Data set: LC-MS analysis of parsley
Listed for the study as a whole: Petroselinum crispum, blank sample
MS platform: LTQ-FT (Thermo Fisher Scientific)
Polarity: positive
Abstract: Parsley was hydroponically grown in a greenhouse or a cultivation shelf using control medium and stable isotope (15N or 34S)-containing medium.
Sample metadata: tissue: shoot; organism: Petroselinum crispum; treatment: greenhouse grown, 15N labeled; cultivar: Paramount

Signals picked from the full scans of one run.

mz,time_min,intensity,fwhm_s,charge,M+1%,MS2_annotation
225.0965,12.97,9.6e4,162,-,-,
325.1126,13.18,4.2e6,49,-,-,
360.1494,13.18,1.8e6,64,1,14,
381.0788,13.18,1.7e6,64,1,13,
343.1230,13.18,8.1e5,49,-,-,
723.1945,13.18,4.8e5,64,-,-,
522.2019,13.18,3.3e5,80,-,-,
505.1755,13.18,2.5e5,64,-,-,
193.0704,13.48,6.1e5,82,-,-,
270.1181,13.73,1.1e5,81,-,-,
207.0861,13.73,3.3e4,289,-,-,
442.0292,14.03,1.0e5,115,-,-,
207.0988,14.54,4.8e4,82,-,-,
365.1038,14.54,1.7e4,187,-,-,
522.2028,15.10,3.5e4,125,-,-,
704.2191,15.10,2.6e4,70,-,-,
228.1080,15.10,1.4e4,106,-,-,
230.9899,15.39,2.7e5,72,-,-,
573.1055,15.39,6.3e4,72,-,-,
589.0690,15.39,6.1e4,72,-,-,
210.0605,15.69,2.7e5,72,-,-,
145.0493,15.69,5.9e4,299,-,-,C6H9O4+
193.0340,15.69,3.4e4,73,-,-,
163.0598,16.30,2.5e4,474,-,-,
226.1285,16.60,1.8e4,143,-,-,
234.0970,16.90,1.3e4,160,-,-,
461.1982,17.17,1.6e4,89,-,-,
383.0725,17.17,7.7e3,70,-,-,
392.2870,17.48,8.6e3,69,-,-,
680.2234,17.78,1.3e4,105,-,-,
243.1473,17.78,7.3e3,105,-,-,
313.1248,18.35,2.0e4,70,-,-,
172.0733,18.35,1.1e4,105,-,-,
177.0391,18.94,3.1e4,158,-,-,
201.0756,19.22,6.9e3,140,-,-,
207.1589,19.52,7.9e3,565,-,-,
525.1928,19.81,4.6e4,121,-,-,
294.2636,19.81,9.8e3,275,-,-,
283.2626,19.81,6.5e3,70,-,-,
337.0888,20.08,3.6e4,87,-,-,
